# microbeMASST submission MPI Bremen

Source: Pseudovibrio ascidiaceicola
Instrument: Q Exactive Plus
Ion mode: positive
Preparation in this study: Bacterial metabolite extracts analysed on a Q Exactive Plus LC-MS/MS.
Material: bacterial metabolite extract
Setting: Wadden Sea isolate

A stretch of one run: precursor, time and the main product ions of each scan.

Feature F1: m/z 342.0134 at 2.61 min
mass:
69.034; 99.044; 114.089; 171.812; 199.987; 213.966; 225.967; 231.976; 233.992; 243.976; 252.989; 261.986; 265.997; 269.993
I:
0.04; 0.04; 0.04; 0.04; 0.05; 0.04; 0.15; 0.05; 0.04; 1.00; 0.07; 0.27; 0.33; 0.04

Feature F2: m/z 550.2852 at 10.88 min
mass:
55.055; 72.081; 143.117; 166.085; 169.097; 171.112; 187.107; 215.102; 237.122; 286.139; 286.173; 314.169
I:
0.03; 1.00; 0.05; 0.12; 0.02; 0.12; 0.11; 0.43; 0.10; 0.07; 0.02; 0.20

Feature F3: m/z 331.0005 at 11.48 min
mass:
67.063; 74.097; 98.984; 174.992; 176.988
I:
0.07; 0.02; 1.00; 0.07; 0.10

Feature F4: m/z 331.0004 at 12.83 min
mass:
98.984; 174.991; 176.988
I:
1.00; 0.05; 0.08

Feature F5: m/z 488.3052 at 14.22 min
mass:
74.097; 105.037; 121.031; 139.042; 147.047; 165.058; 183.068; 209.083; 217.162; 251.166; 277.182; 303.091; 353.180; 415.216
I:
1.00; 0.03; 0.08; 0.04; 0.03; 0.10; 0.10; 0.03; 0.05; 0.03; 0.03; 0.04; 0.04; 0.49

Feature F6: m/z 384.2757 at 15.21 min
mass:
107.951; 118.107; 121.032; 165.057; 191.128; 222.131; 227.094; 243.141; 277.182; 339.218
I:
0.05; 0.05; 0.05; 0.23; 0.05; 0.06; 1.00; 0.05; 0.11; 0.81

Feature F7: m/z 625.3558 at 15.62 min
mass:
111.041; 155.067; 183.099; 199.093; 227.124; 261.113; 343.207; 387.234; 436.208; 437.216; 625.356
I:
0.02; 0.02; 0.03; 0.02; 0.03; 0.03; 0.09; 1.00; 0.37; 0.64; 0.73

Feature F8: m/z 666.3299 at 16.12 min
mass:
69.034; 155.069; 173.080; 178.982; 413.207; 516.015; 524.952; 575.759
I:
1.00; 0.51; 0.08; 0.06; 0.06; 0.07; 0.06; 0.06

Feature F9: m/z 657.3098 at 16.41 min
mass:
211.130; 260.103; 261.112; 263.037; 331.153; 349.146; 380.127; 381.136; 419.187; 451.176; 468.161; 469.172; 501.162; 657.309
I:
0.14; 0.24; 0.56; 0.16; 1.00; 0.15; 0.34; 0.90; 0.46; 0.37; 0.13; 0.26; 0.23; 0.40

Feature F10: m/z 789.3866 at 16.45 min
mass:
343.207; 391.175; 392.182; 393.190; 419.188; 463.232; 469.170; 511.200; 512.206; 513.213; 583.257; 632.227; 633.237; 789.386
I:
0.85; 0.22; 0.56; 0.85; 0.20; 1.00; 0.20; 0.18; 0.52; 0.68; 0.27; 0.13; 0.12; 0.16

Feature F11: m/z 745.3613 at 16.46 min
mass:
66.966; 183.098; 299.183; 347.148; 348.157; 349.164; 419.205; 467.173; 468.180; 469.187; 539.229; 588.207; 589.212; 745.362
I:
0.05; 0.03; 0.53; 0.23; 0.45; 0.69; 1.00; 0.11; 0.41; 0.86; 0.24; 0.12; 0.17; 0.11

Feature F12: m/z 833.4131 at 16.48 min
mass:
66.940; 171.093; 291.953; 387.234; 419.187; 435.199; 436.209; 437.216; 507.257; 556.234; 557.241; 627.279; 677.265; 765.603
I:
0.29; 0.06; 0.06; 0.84; 0.11; 0.25; 0.42; 1.00; 0.80; 0.42; 0.54; 0.13; 0.21; 0.07

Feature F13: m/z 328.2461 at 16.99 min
mass:
74.097; 98.984; 149.095; 174.991; 175.995; 176.988
I:
0.11; 1.00; 0.05; 0.10; 0.02; 0.03

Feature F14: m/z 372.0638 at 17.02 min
mass:
98.984; 101.989; 174.991; 230.948; 250.999
I:
1.00; 0.05; 0.54; 0.05; 0.19

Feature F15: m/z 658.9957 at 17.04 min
mass:
98.984; 174.991; 176.988; 184.072; 252.996
I:
1.00; 0.28; 0.20; 0.04; 0.05

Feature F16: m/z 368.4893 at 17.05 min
mass:
77.015; 79.013; 98.984; 115.086; 174.992; 266.128; 274.937; 292.948; 310.914; 328.925; 332.979; 338.221; 350.220; 350.946
I:
0.24; 0.10; 0.13; 0.07; 0.03; 0.05; 0.05; 0.08; 0.05; 0.06; 0.06; 1.00; 0.18; 0.06

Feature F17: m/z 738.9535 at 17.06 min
mass:
208.883; 212.938; 212.982; 230.948; 248.915; 248.958; 250.911; 266.925; 268.922; 270.979; 288.990; 290.986; 306.956; 324.966
I:
0.28; 0.21; 0.22; 0.71; 1.00; 0.44; 0.54; 0.84; 0.32; 0.70; 0.71; 0.17; 0.33; 0.30

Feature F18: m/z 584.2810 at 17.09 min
mass:
136.061; 348.069; 353.825; 455.175
I:
1.00; 0.23; 0.02; 0.02

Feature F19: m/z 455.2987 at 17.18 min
mass:
80.050; 376.257; 414.204; 432.154; 432.215
I:
0.68; 1.00; 0.76; 0.02; 0.62

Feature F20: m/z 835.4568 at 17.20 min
mass:
414.204; 432.215; 455.232; 460.211
I:
1.00; 0.66; 0.10; 0.11

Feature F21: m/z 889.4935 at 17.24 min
mass:
214.118; 227.124; 271.149; 431.256; 514.180; 519.311; 563.337; 611.302; 612.312; 613.320; 683.363; 732.334; 733.344; 889.499
I:
0.03; 0.04; 0.03; 0.04; 0.03; 0.05; 0.95; 0.17; 0.54; 1.00; 0.30; 0.09; 0.20; 0.04

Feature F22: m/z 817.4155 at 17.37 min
mass:
199.072; 350.040; 359.180; 368.994; 447.234; 491.260; 539.224; 540.234; 541.165; 541.242; 611.281; 660.254; 661.264; 737.841
I:
0.04; 0.04; 0.04; 0.04; 0.04; 1.00; 0.20; 0.51; 0.05; 0.80; 0.34; 0.07; 0.24; 0.04

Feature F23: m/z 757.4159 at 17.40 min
mass:
184.073; 185.078; 199.093; 227.124; 271.150; 387.234; 431.260; 479.227; 480.234; 481.242; 551.284; 600.258; 601.265; 757.417
I:
0.17; 0.02; 0.06; 0.02; 0.07; 0.05; 1.00; 0.20; 0.53; 0.89; 0.48; 0.17; 0.26; 0.16

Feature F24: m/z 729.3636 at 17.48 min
mass:
184.072; 199.072; 227.103; 243.096; 271.128; 359.181; 403.207; 451.174; 452.181; 453.190; 523.231; 572.206; 573.214; 729.359
I:
0.13; 0.03; 0.03; 0.04; 0.05; 0.16; 1.00; 0.27; 0.70; 0.98; 0.59; 0.26; 0.30; 0.20

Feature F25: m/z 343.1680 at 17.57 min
mass:
71.086; 93.001; 121.031; 167.082; 180.090; 204.074; 205.080; 211.080; 218.089; 240.102; 265.093; 289.130; 333.156; 343.169
I:
0.07; 0.12; 0.16; 0.18; 0.36; 0.34; 0.31; 0.10; 0.19; 1.00; 0.39; 0.12; 0.20; 1.00

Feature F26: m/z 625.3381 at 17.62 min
mass:
111.041; 183.098; 255.156; 299.182; 304.130; 305.137; 347.148; 348.156; 349.164; 393.170; 419.206; 468.181; 469.188; 625.339
I:
0.04; 0.06; 0.09; 0.66; 0.09; 0.14; 0.25; 0.48; 0.91; 0.07; 1.00; 0.33; 0.56; 0.43

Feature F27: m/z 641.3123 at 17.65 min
mass:
127.015; 130.065; 183.079; 271.130; 315.155; 340.180; 363.121; 364.130; 365.139; 435.180; 484.153; 485.162; 492.096; 641.313
I:
0.04; 0.04; 0.04; 0.14; 0.76; 0.05; 0.33; 0.62; 0.98; 1.00; 0.44; 0.52; 0.04; 0.29

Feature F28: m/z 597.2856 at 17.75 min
mass:
70.941; 164.178; 227.103; 244.917; 271.130; 319.096; 320.104; 321.111; 353.971; 365.122; 391.154; 440.128; 441.135; 597.285
I:
0.04; 0.05; 0.07; 0.05; 0.38; 0.42; 0.56; 1.00; 0.04; 0.07; 0.96; 0.41; 0.54; 0.47

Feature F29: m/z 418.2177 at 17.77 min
mass:
119.085; 120.088; 121.092; 122.095
I:
1.00; 0.99; 0.19; 0.03

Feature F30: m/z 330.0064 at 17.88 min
mass:
98.984; 174.991; 175.994; 176.988; 250.064; 257.070; 280.072
I:
1.00; 0.07; 0.03; 0.04; 0.05; 0.08; 0.16

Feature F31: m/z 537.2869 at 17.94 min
mass:
67.888; 67.891; 211.129; 259.096; 260.103; 261.112; 299.162; 331.153; 349.146; 369.137; 380.128; 381.136; 434.710; 537.289
I:
0.08; 0.04; 0.18; 0.21; 0.30; 1.00; 0.07; 0.85; 0.39; 0.05; 0.23; 0.47; 0.03; 0.69

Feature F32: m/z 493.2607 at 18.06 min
mass:
211.129; 260.105; 261.112; 287.127
I:
0.11; 0.06; 0.24; 1.00

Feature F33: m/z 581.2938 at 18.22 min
mass:
192.996; 263.038; 299.164; 305.121; 347.132; 348.138; 349.146; 375.170; 419.186; 424.142; 425.149; 468.163; 469.170; 581.300
I:
0.08; 0.19; 0.20; 0.40; 0.06; 0.09; 1.00; 0.40; 0.38; 0.06; 0.23; 0.18; 0.42; 0.38

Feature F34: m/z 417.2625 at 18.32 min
mass:
62.041; 67.030; 119.086; 132.945; 139.073; 171.064; 211.129; 255.156; 304.130; 305.138; 333.075; 417.263
I:
0.02; 0.03; 0.03; 0.03; 0.03; 0.02; 0.03; 0.40; 0.30; 1.00; 0.27; 0.82

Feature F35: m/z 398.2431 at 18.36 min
mass:
74.097; 161.071; 227.808; 334.190; 335.198; 353.208; 366.215; 398.240
I:
0.03; 0.11; 0.03; 0.15; 0.25; 0.87; 1.00; 0.44

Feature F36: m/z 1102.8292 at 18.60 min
mass:
83.086; 115.086; 121.101; 123.116; 219.210; 237.220; 311.256; 379.329; 397.341; 415.353; 547.470
I:
0.02; 0.66; 0.03; 0.02; 0.04; 0.12; 0.04; 0.14; 0.16; 0.11; 1.00

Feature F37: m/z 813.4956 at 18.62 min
mass:
115.086; 155.067; 199.093; 271.150; 315.175; 359.203; 387.232; 403.228; 475.287; 563.337; 607.363; 656.338; 657.346; 813.497
I:
0.03; 0.03; 0.03; 0.06; 0.03; 0.03; 0.03; 0.03; 0.04; 0.06; 1.00; 0.31; 0.59; 0.26

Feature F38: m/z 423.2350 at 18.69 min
mass:
266.128; 268.107; 269.115; 282.121; 310.190; 351.229; 352.200; 366.217; 367.224; 378.263; 423.237
I:
0.10; 0.02; 0.03; 0.04; 0.06; 1.00; 0.36; 0.03; 0.43; 0.02; 0.03

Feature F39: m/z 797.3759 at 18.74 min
mass:
184.072; 325.213; 327.040; 328.045; 331.036; 347.030; 368.231; 411.136; 412.142; 430.153; 471.179
I:
0.02; 0.11; 0.03; 0.04; 0.05; 0.03; 0.24; 0.06; 1.00; 0.34; 0.03

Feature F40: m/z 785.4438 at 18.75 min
mass:
184.073; 185.076; 199.073; 243.098; 287.124; 331.150; 359.181; 447.232; 535.285; 551.279; 579.312; 628.287; 629.294; 785.444
I:
0.57; 0.07; 0.03; 0.03; 0.02; 0.06; 0.06; 0.05; 0.10; 0.04; 1.00; 0.40; 0.57; 0.26

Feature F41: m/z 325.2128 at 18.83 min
mass:
176.094; 226.096; 241.120; 310.190; 325.214
I:
0.03; 0.08; 0.11; 1.00; 0.20

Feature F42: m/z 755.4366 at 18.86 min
mass:
161.070; 184.073; 241.120; 269.114; 310.189; 325.213; 336.207; 351.207; 352.237; 353.208; 368.231
I:
0.09; 0.09; 0.10; 0.08; 0.05; 0.46; 0.11; 0.04; 0.42; 0.04; 1.00

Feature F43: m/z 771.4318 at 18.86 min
mass:
161.070; 184.073; 241.119; 269.114; 325.213; 336.205; 352.237; 353.208; 368.231
I:
0.08; 0.04; 0.07; 0.07; 0.37; 0.10; 0.03; 0.03; 1.00

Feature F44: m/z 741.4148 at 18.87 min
mass:
184.073; 185.076; 199.073; 243.099; 287.124; 331.150; 352.236; 353.240; 403.207; 491.260; 535.286; 584.260; 585.268; 741.419
I:
0.42; 0.07; 0.05; 0.04; 0.04; 0.05; 0.40; 0.06; 0.07; 0.07; 1.00; 0.35; 0.64; 0.34

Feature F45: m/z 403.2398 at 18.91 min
mass:
66.930; 108.045; 267.131; 281.193; 301.137; 352.232; 353.203; 353.241; 355.221; 369.232; 370.241; 371.212; 385.230; 403.241
I:
0.09; 0.02; 0.03; 0.04; 0.03; 1.00; 0.04; 0.04; 0.08; 0.04; 0.11; 0.14; 0.03; 0.09

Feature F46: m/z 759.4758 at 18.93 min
mass:
67.885; 86.097; 184.073; 185.076; 241.120; 269.114; 325.212; 336.206; 368.232; 369.235; 448.733; 577.360
I:
0.03; 0.04; 1.00; 0.14; 0.03; 0.03; 0.18; 0.04; 0.54; 0.03; 0.03; 0.02

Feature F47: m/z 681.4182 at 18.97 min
mass:
111.041; 115.087; 155.068; 183.099; 199.093; 227.125; 271.151; 403.226; 431.261; 475.286; 524.260; 525.268; 525.347; 681.418
I:
0.02; 0.02; 0.04; 0.04; 0.02; 0.02; 0.07; 0.02; 0.07; 1.00; 0.26; 0.59; 0.02; 0.51

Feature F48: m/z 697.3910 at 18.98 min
mass:
199.073; 243.098; 271.130; 287.124; 315.155; 331.149; 359.183; 447.233; 491.260; 523.227; 540.236; 541.242; 554.526; 697.393
I:
0.05; 0.03; 0.03; 0.05; 0.02; 0.03; 0.06; 0.08; 1.00; 0.02; 0.37; 0.58; 0.05; 0.38

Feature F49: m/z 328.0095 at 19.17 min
mass:
98.984; 174.991; 175.995; 211.108; 224.115; 249.107
I:
1.00; 0.11; 0.05; 0.07; 0.10; 0.08

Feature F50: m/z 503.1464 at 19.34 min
mass:
56.074; 121.028; 139.066; 209.170; 409.104; 461.432; 503.146
I:
0.03; 1.00; 0.03; 0.03; 0.51; 0.03; 0.78

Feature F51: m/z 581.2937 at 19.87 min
mass:
107.056; 169.030; 184.073; 192.994; 219.010; 299.163; 305.138; 348.139; 349.146; 375.161
I:
0.03; 0.05; 0.04; 0.04; 0.07; 0.14; 0.05; 0.15; 0.54; 1.00

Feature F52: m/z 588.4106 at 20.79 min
mass:
71.086; 74.097; 180.138; 198.148; 254.174; 277.182; 278.114; 296.124; 311.257; 334.139; 352.150; 352.190; 476.317; 490.385
I:
0.03; 0.03; 1.00; 0.15; 0.08; 0.11; 0.37; 0.18; 0.27; 0.34; 0.61; 0.04; 0.03; 0.13

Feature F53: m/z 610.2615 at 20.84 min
mass:
91.058; 104.070; 122.081; 167.055; 239.095; 275.976; 285.008; 299.060; 313.992; 332.002; 355.069; 438.248; 456.261; 592.250
I:
0.04; 0.05; 0.04; 0.03; 0.05; 0.29; 0.10; 0.06; 0.10; 1.00; 0.20; 0.05; 0.16; 0.04

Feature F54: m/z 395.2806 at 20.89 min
mass:
57.070; 67.892; 71.086; 89.060; 93.000; 121.031; 139.041; 165.057; 183.068; 227.094; 277.181; 283.155; 339.218; 395.278
I:
0.27; 0.05; 0.39; 0.23; 0.24; 0.35; 0.06; 0.73; 0.40; 1.00; 0.52; 0.45; 0.22; 0.35

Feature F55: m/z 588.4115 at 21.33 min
mass:
67.077; 67.081; 180.138; 198.148; 254.174; 260.104; 277.182; 278.114; 296.124; 311.257; 334.140; 352.150; 476.315; 490.389
I:
0.03; 0.04; 1.00; 0.13; 0.03; 0.02; 0.08; 0.34; 0.15; 0.24; 0.24; 0.52; 0.03; 0.10

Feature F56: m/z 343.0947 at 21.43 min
mass:
93.037; 149.048; 235.063; 240.230; 253.073; 261.041; 271.084; 276.089; 279.052; 297.063; 302.069; 302.143; 315.074; 320.078
I:
0.03; 0.04; 0.04; 0.03; 0.51; 0.04; 0.19; 0.05; 0.53; 1.00; 0.05; 0.03; 0.03; 0.09

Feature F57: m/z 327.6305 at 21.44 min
mass:
57.070; 98.984; 105.033; 149.022; 174.991; 194.993; 203.998; 206.995; 235.025; 253.036; 257.009; 271.046; 281.031; 319.009
I:
0.90; 1.00; 0.18; 0.08; 0.08; 0.14; 0.25; 0.04; 0.31; 0.27; 0.08; 0.10; 0.11; 0.34

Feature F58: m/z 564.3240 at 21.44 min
mass:
68.006; 120.966; 184.073; 195.002; 242.026; 285.997; 341.304; 381.294; 443.253; 461.262
I:
0.02; 0.07; 0.03; 0.07; 0.05; 0.06; 0.20; 0.02; 0.12; 1.00

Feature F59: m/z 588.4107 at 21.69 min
mass:
57.070; 180.137; 198.148; 254.173; 260.104; 277.183; 278.114; 296.124; 311.257; 334.140; 352.150; 476.317; 490.386
I:
0.02; 1.00; 0.15; 0.03; 0.05; 0.06; 0.33; 0.16; 0.20; 0.24; 0.56; 0.07; 0.10

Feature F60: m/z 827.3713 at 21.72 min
mass:
233.200; 580.336; 625.363; 671.363; 689.358; 691.371; 699.341; 717.349; 727.328; 735.360; 745.345; 755.388; 763.354; 781.366
I:
0.04; 0.04; 0.21; 0.06; 0.18; 0.14; 0.04; 0.98; 0.04; 0.77; 1.00; 0.05; 1.00; 0.30
